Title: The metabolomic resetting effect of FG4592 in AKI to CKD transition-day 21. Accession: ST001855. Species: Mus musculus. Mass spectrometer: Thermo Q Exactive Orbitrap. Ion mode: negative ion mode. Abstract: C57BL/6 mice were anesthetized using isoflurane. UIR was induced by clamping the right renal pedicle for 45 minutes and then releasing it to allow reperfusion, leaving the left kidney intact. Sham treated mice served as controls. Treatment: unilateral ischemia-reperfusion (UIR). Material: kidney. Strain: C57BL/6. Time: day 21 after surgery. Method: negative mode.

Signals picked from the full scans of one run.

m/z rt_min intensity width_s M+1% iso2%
134.893 4.03 6.0e5 2 - -
134.893 4.08 6.2e5 4 - -
130.086 4.12 1.3e6 50 - -
134.893 4.16 6.0e5 6 - -
103.039 4.44 2.0e6 14 - -
103.039 4.48 1.9e6 2 - -
134.893 4.48 6.0e5 7 - -
103.039 4.66 2.0e6 3 - -
103.039 4.81 2.0e6 10 - -
135.030 4.81 1.7e6 28 - -
134.893 4.91 6.1e5 3 - -
158.081 4.94 7.7e5 7 - -
134.893 4.96 6.0e5 3 - -
174.955 4.98 8.3e5 285 - -
103.039 4.98 2.0e6 7 - -
103.039 5.05 2.0e6 3 - -
158.081 5.05 1.4e6 16 8 -
267.074 5.10 2.1e6 3 10 2
103.039 5.11 1.9e6 3 - -
160.896 5.13 1.3e6 4 - -
172.957 5.16 6.4e5 8 - -
103.039 5.18 2.0e6 6 - -
160.896 5.21 2.5e6 5 - -
162.893 5.21 2.5e6 6 - -
120.900 5.21 1.0e6 6 - -
116.906 5.23 3.4e6 8 - -
158.081 5.23 1.3e6 3 - -
103.039 5.29 2.1e6 6 - -
116.906 5.30 3.8e6 8 - -
118.903 5.30 3.6e6 14 1 32
160.896 5.30 2.9e6 9 3 99
164.890 5.30 9.2e5 14 3 11
283.069 5.33 1.3e6 6 11 -
120.900 5.33 1.0e6 3 - -
103.039 5.38 2.0e6 3 - -
134.893 5.38 6.6e5 11 - -
165.074 5.41 1.5e6 4 - -
135.030 5.43 1.8e6 65 - -
134.893 5.44 9.1e5 5 - -
116.927 5.44 6.1e5 2 - -
